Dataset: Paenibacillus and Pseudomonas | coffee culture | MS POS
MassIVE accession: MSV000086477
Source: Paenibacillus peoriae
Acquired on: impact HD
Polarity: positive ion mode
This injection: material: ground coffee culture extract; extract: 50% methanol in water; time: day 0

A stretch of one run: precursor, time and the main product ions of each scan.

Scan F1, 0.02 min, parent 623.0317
289.9264 4
331.9374 7
351.9454 5
353.9418 4
393.9596 14
413.9655 8
415.9616 10
455.9795 11
457.9742 5
475.9883 15
477.9821 28
540.0027 78
541.0041 8
558.0145 30
623.0316 100

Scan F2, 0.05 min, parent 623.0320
289.9246 5
331.9390 8
351.9458 7
353.9427 4
393.9608 13
413.9683 10
415.9640 10
455.9808 15
457.9781 4
475.9858 17
477.9828 33
540.0030 79
541.0046 8
558.0138 32
623.0320 100

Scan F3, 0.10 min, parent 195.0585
83.0111 7
108.9961 4
110.0278 25
123.0020 15
138.0282 100
139.0312 6
195.0585 28

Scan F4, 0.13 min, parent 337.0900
98.9283 9
101.9042 17
116.9425 10
138.0274 18
144.9728 7
162.9841 8
195.0593 100
196.0610 8
200.9782 6
208.0372 6
213.0198 6
234.9354 8
252.9505 11
256.9458 8
274.9607 9
292.9665 17
295.0752 6
313.0891 6
337.0909 20

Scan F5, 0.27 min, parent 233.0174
94.0179 100
95.0224 4
100.9608 5
104.0625 25
118.9787 7
120.9732 6
124.0358 6
130.9797 5
136.9027 8
138.0166 11
163.0123 6

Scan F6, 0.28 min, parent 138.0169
64.9849 5
77.9844 6
78.9912 9
92.0029 39
93.0095 15
94.0181 51
95.0203 6
95.9992 15
107.0283 17
110.0176 26
120.0026 4
123.0274 5
125.0065 18
138.0170 100

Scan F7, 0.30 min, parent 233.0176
94.0184 100
104.0624 18
118.9754 10
124.0376 4
126.9804 5
134.0578 4
136.9020 7
136.9910 5
138.0176 17
144.9953 6
160.9959 10
188.9965 4

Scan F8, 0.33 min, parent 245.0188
95.9987 5
100.9630 14
108.0370 7
118.9775 14
124.0353 100
125.0402 6
136.0375 7
136.9901 5
138.0151 7
142.9822 9
160.9956 8

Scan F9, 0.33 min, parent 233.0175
82.0035 5
83.0104 5
94.0182 22
95.9980 20
97.0022 6
100.0655 6
100.9624 4
104.0618 5
108.0370 33
110.0226 64
112.0687 6
118.9794 6
120.0395 13
121.0460 5
124.0350 100
125.0394 4
126.0147 29
132.0371 5
134.0563 6
138.0162 25
162.0603 5
174.0452 6
207.0981 8

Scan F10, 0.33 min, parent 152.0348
79.9988 5
92.0019 33
93.0092 15
94.0174 3
95.9982 5
105.9856 2
106.0218 4
107.0283 24
108.0006 4
108.0359 6
109.0087 7
110.0161 13
111.0184 2
120.0392 36
121.0456 8
122.0191 13
122.0494 2
123.0238 3
123.9989 3
125.0070 26
132.0424 2
134.0219 6
134.0589 4
136.0363 2
138.0164 8
139.0215 3
150.0551 3
152.0347 100

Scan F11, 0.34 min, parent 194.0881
92.0023 7
94.0176 6
95.9976 7
106.0200 5
107.0287 100
108.0361 15
110.0151 6
120.0393 17
121.0475 5
122.0187 5
132.0420 29
133.0482 5
134.0209 6
134.0588 14
136.0383 4
148.0391 11
150.0560 5
192.0722 8
194.0881 72

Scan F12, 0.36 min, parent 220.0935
118.9934 10
135.0271 4
136.0237 39
148.0258 86
149.0298 7
160.0278 60
161.0301 5
176.0622 14
186.0492 5
187.0538 5
202.0805 21
220.0936 100

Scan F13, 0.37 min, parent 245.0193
94.0171 6
95.9972 10
100.9629 45
101.9665 13
102.9598 11
107.0298 10
108.0362 7
110.9613 9
112.0085 15
112.9655 7
118.9771 69
119.9786 13
120.9757 16
122.0554 78
123.0576 12
124.0350 100
132.0432 6
135.0544 8
136.0372 18
136.9912 34
137.9944 8
138.0172 7
138.9881 12
141.9974 10
142.9823 28
144.9978 11
158.0602 6
160.0140 8
160.0400 8
160.9962 24
161.9989 8
179.0108 13
201.0311 6
202.0564 7
205.0244 7
243.1201 6

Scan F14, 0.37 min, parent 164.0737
107.0288 26
120.0395 100
121.0468 29
125.0064 15
164.0730 12

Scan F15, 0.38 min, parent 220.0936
118.9937 11
135.0281 5
136.0234 36
148.0257 100
149.0290 7
160.0279 47
176.0629 12
186.0488 4
202.0807 16
220.0935 91

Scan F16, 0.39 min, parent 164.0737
92.0022 7
94.0185 9
106.0207 6
107.0287 44
120.0394 100
121.0466 31
122.0187 8
123.0269 17
125.0068 16
136.0376 5
148.0386 6
151.0273 8
164.0736 19

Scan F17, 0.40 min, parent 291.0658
86.0484 19
100.9630 42
110.0169 26
118.9771 39
120.0398 61
126.9850 39
132.9980 19
136.0378 19
138.0549 27
144.9977 77
149.0280 27
157.0002 27
160.9952 31
166.0562 22
169.0019 58
171.0140 20
173.0327 35
175.0126 23
175.0650 19
180.0709 33
187.0155 100
188.0181 23
189.0144 38
191.0463 29
199.0170 22
201.0363 21
203.0488 25
204.0418 21
205.0278 76
220.0573 30
229.0316 25
231.0598 30
246.0558 23
247.0404 22
289.1053 25
289.1328 24

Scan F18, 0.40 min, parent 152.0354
79.9992 12
108.0010 5
109.0088 100
110.0144 7
122.0200 7
134.0211 5
150.0549 10
152.0355 19

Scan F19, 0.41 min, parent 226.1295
70.0123 18
84.0314 14
95.9983 7
100.9629 19
109.0075 8
110.0173 10
110.9609 8
112.0324 8
118.9774 30
120.9758 7
123.0267 7
125.0309 98
126.0349 9
134.0215 14
136.0369 13
136.0733 10
136.9912 15
138.0171 10
139.0249 7
141.9976 7
152.0348 8
153.0315 7
154.0386 64
162.0238 9
162.0576 7
164.0378 8
166.0538 6
178.0504 8
180.0701 11
181.1025 17
186.0306 8
208.0698 9
209.1014 100
210.1057 11
224.0672 20
224.1025 23

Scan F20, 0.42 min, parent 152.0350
79.9995 14
92.0019 4
94.0178 4
106.0205 5
107.0293 4
108.0008 8
109.0085 100
110.0137 8
122.0188 11
150.0012 5
150.0560 22
152.0355 19

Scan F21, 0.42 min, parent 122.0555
92.0023 33
106.0213 17
107.0291 100
108.0325 9
122.0556 17

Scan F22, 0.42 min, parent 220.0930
98.9295 5
107.0289 12
110.0163 12
118.9777 6
118.9937 7
120.0403 6
121.0095 4
132.0410 10
133.0132 6
134.0219 8
135.0285 4
136.0241 35
136.9908 4
146.0228 5
146.0558 5
147.0168 5
148.0259 100
149.0288 7
151.0277 4
160.0279 61
161.0332 7
162.0569 8
164.0370 6
172.0788 7
174.0224 7
174.0602 10
176.0387 5
176.0638 11
185.0507 5
186.0486 4
189.0312 5
190.0915 7
194.0888 5
202.0815 20
218.0919 21
220.0934 86

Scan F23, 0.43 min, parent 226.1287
70.0122 28
84.0318 18
95.9976 19
100.9634 38
107.0286 14
109.0091 19
117.9769 27
118.9774 54
122.0192 25
123.0262 16
124.0356 15
125.0305 100
134.0218 33
135.0524 14
136.0365 28
136.9913 25
138.0176 16
139.0027 19
146.0228 14
148.0388 14
151.0253 16
152.0342 19
154.0390 52
160.0398 21
162.0236 18
162.0579 19
163.0642 18
164.0372 21
178.0544 22
180.0712 19
181.0654 18
181.1031 18
189.0314 16
209.1007 83
224.0661 37
224.1023 69

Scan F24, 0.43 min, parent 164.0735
91.0072 4
92.0021 8
93.0111 5
94.0188 10
103.0093 36
106.0203 9
107.0288 51
108.0008 16
108.0327 6
109.0077 6
118.9779 6
120.0395 100
121.0455 14
122.0189 12
123.0274 26
125.0066 5
132.0392 4
133.0135 7
148.0397 5
164.0733 19

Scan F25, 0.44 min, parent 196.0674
79.9993 8
80.9838 5
94.0189 5
95.9982 4
96.0338 6
98.0511 4
106.0210 4
107.0293 26
108.0006 48
109.0087 100
109.0332 4
110.0170 19
120.0397 11
121.0465 6
122.0187 20
123.0268 15
123.9996 5
132.0416 6
133.0130 4
134.0221 15
134.0567 4
135.0276 12
136.0371 22
137.0452 7
138.0274 31
147.0140 6
148.0390 11
149.0389 4
150.0564 13
151.0556 5
152.0356 10
178.0544 14
189.0315 4
194.0520 10
194.0887 29
196.0678 42

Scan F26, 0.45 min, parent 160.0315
70.9968 13
94.9882 9
96.9683 9
98.0500 8
98.9835 18
99.9815 8
100.9630 39
103.9764 13
108.0000 10
108.9694 14
108.9884 46
110.9599 12
110.9857 37
112.9654 20
112.9832 8
114.9819 11
116.9976 13
117.9771 100
118.9770 53
128.9635 16
129.0001 62
129.9999 12
130.9795 40
132.9939 9
133.0378 8
135.0116 11
136.9915 20
140.9761 10
142.9791 8
143.0187 22
144.9985 8
146.9776 32
147.0137 86
148.0153 18
148.9934 40
150.9911 8

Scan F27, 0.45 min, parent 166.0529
79.0043 4
91.0066 7
93.0224 6
103.0093 67
104.0129 5
107.0287 7
108.0006 16
109.0081 6
120.0396 100
121.0433 8
122.0190 7
123.0267 7
166.0530 10

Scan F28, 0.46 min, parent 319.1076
120.0391 57
121.0432 15
129.0001 27
130.0146 14
138.0531 22
138.9874 25
143.0176 23
147.0138 52
156.9996 42
160.0314 18
161.0316 61
166.0523 22
171.0262 96
172.0202 18
173.0159 16
175.0126 45
180.0699 29
181.0415 16
189.0303 100
190.0347 26
191.0287 27
193.0297 14
199.0166 16
199.0522 48
207.0444 45
208.0673 14
209.0408 23
214.0808 96
217.0305 21
227.0513 64
228.0539 23
229.0451 16
231.0616 38
232.0494 15
245.0632 54
317.1312 17

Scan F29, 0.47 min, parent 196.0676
79.9995 11
94.0189 10
96.0348 20
98.0506 51
106.0211 7
107.0292 43
108.0005 51
108.0359 10
109.0084 100
109.0327 10
110.0165 26
120.0400 26
121.0397 9
122.0186 16
122.0544 8
123.0027 10
123.0271 16
124.0002 10
124.0720 15
133.0130 9
133.0378 7
134.0207 22
134.0567 9
135.0538 10
136.0379 41
137.0441 13
138.0276 57
148.0401 20
149.0425 7
150.0558 23
152.0360 16
160.0427 8
178.0545 16
194.0521 15
194.0875 59
196.0688 52

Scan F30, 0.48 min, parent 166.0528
79.0037 5
91.0067 8
93.0223 6
94.0183 4
103.0094 64
104.0129 4
107.0283 6
108.0006 10
109.0078 5
120.0395 100
121.0434 8
122.0192 7
123.0272 7
136.0375 6
146.0230 5
147.0315 8
164.0365 6
166.0531 8
